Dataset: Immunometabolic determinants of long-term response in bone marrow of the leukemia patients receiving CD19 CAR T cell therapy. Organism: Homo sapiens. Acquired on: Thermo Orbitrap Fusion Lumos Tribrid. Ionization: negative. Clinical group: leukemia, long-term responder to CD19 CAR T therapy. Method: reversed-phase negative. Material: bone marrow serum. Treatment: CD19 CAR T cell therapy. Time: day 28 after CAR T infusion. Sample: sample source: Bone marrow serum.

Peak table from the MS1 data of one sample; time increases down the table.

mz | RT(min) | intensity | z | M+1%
472.834 | 13.44 | 2.1e5 | - | -
484.790 | 13.44 | 2.0e5 | - | -
309.857 | 13.45 | 3.3e5 | - | -
128.878 | 13.46 | 5.3e5 | - | -
172.868 | 13.46 | 4.5e5 | - | -
321.872 | 13.46 | 2.8e5 | - | -
105.936 | 13.46 | 2.7e5 | - | -
126.881 | 13.47 | 7.0e5 | - | -
170.871 | 13.47 | 6.9e5 | - | -
326.830 | 13.47 | 5.7e5 | 1 | 15
453.232 | 13.47 | 5.2e5 | 1 | 29
258.916 | 13.47 | 4.0e5 | - | -
340.836 | 13.47 | 3.7e5 | 1 | 21
144.943 | 13.47 | 3.2e5 | - | -
187.929 | 13.47 | 2.9e5 | - | -
240.911 | 13.47 | 2.2e5 | - | -
136.863 | 13.48 | 6.2e5 | - | -
188.933 | 13.48 | 3.8e5 | - | -
434.143 | 13.48 | 2.9e5 | - | -
138.907 | 13.48 | 2.5e5 | - | -
237.930 | 13.48 | 2.3e5 | - | -
257.913 | 13.48 | 2.0e5 | - | -
180.900 | 13.49 | 1.1e6 | - | -
136.910 | 13.49 | 7.6e5 | - | -
453.787 | 13.49 | 5.7e5 | 1 | 19
285.908 | 13.49 | 5.4e5 | - | -
207.919 | 13.49 | 3.4e5 | - | -
482.789 | 13.49 | 3.0e5 | - | -
385.833 | 13.49 | 2.7e5 | - | -
599.717 | 13.49 | 2.1e5 | - | -
498.784 | 13.49 | 7.2e5 | 1 | 17
123.946 | 13.49 | 5.9e5 | - | -
521.774 | 13.49 | 4.8e5 | - | -
162.839 | 13.49 | 4.8e5 | - | -
297.827 | 13.49 | 3.7e5 | - | -
386.841 | 13.49 | 2.3e5 | - | -
404.846 | 13.49 | 2.2e5 | - | -
187.861 | 13.50 | 3.5e5 | - | -
233.931 | 13.51 | 8.1e5 | - | -
178.978 | 13.51 | 7.7e5 | - | -
229.874 | 13.51 | 6.3e5 | - | -
375.843 | 13.51 | 4.6e5 | - | -
305.861 | 13.51 | 3.5e5 | - | -
231.871 | 13.51 | 2.5e5 | - | -
209.927 | 13.52 | 6.8e5 | - | -
420.841 | 13.52 | 3.5e5 | - | -
469.782 | 13.52 | 2.8e5 | - | -
238.077 | 13.52 | 2.7e5 | - | -
197.890 | 13.53 | 3.9e5 | - | -
189.858 | 13.53 | 2.2e5 | - | -
275.880 | 13.54 | 2.9e5 | - | -
348.859 | 13.54 | 2.1e5 | - | -
350.858 | 13.54 | 2.0e5 | - | -
236.929 | 13.55 | 5.5e5 | - | -
135.902 | 13.56 | 7.1e5 | - | -
118.927 | 13.56 | 3.8e5 | - | -
365.884 | 13.56 | 3.4e5 | - | -
221.842 | 13.56 | 2.8e5 | - | -
227.894 | 13.57 | 7.8e5 | - | -
424.115 | 13.57 | 4.4e5 | 1 | 21
199.898 | 13.57 | 2.3e5 | - | -
356.831 | 13.57 | 2.3e5 | - | -
252.916 | 13.58 | 4.3e5 | - | -
219.845 | 13.58 | 4.0e5 | - | -
197.902 | 13.58 | 2.9e5 | - | -
137.899 | 13.58 | 2.3e5 | - | -
219.863 | 13.58 | 2.2e5 | - | -
217.866 | 13.59 | 1.1e6 | - | -
242.887 | 13.59 | 2.5e5 | - | -
122.894 | 13.59 | 2.2e5 | - | -
134.895 | 13.60 | 1.3e6 | - | -
414.086 | 13.60 | 4.4e5 | 1 | 21
101.941 | 13.62 | 8.1e5 | 1 | 9
121.905 | 13.64 | 4.2e5 | - | -
213.919 | 13.64 | 2.8e5 | - | -
163.897 | 13.65 | 9.9e5 | - | -
165.895 | 13.65 | 3.6e5 | - | -
130.936 | 13.65 | 2.6e5 | - | -
116.922 | 13.65 | 2.0e5 | - | -
119.907 | 13.67 | 1.3e6 | - | -
144.992 | 13.69 | 5.8e5 | - | -
118.933 | 13.70 | 5.3e5 | - | -
290.854 | 13.71 | 7.7e5 | 1 | 13
231.885 | 13.71 | 2.2e5 | - | -
212.911 | 13.72 | 6.1e5 | - | -
407.782 | 13.72 | 5.5e5 | - | -
246.886 | 13.72 | 4.1e5 | - | -
294.831 | 13.72 | 3.2e5 | - | -
433.707 | 13.72 | 3.2e5 | - | -
246.864 | 13.72 | 3.0e5 | - | -
119.907 | 13.78 | 1.1e6 | - | -
273.827 | 13.78 | 2.4e5 | - | -
263.772 | 13.78 | 2.0e5 | - | -
209.834 | 13.79 | 1.3e6 | - | -
160.842 | 13.79 | 1.2e6 | - | -
295.737 | 13.79 | 1.2e6 | 1 | 13
162.839 | 13.79 | 1.1e6 | - | -
125.873 | 13.79 | 1.1e6 | - | -
153.869 | 13.79 | 9.7e5 | - | -
157.863 | 13.79 | 9.3e5 | - | -
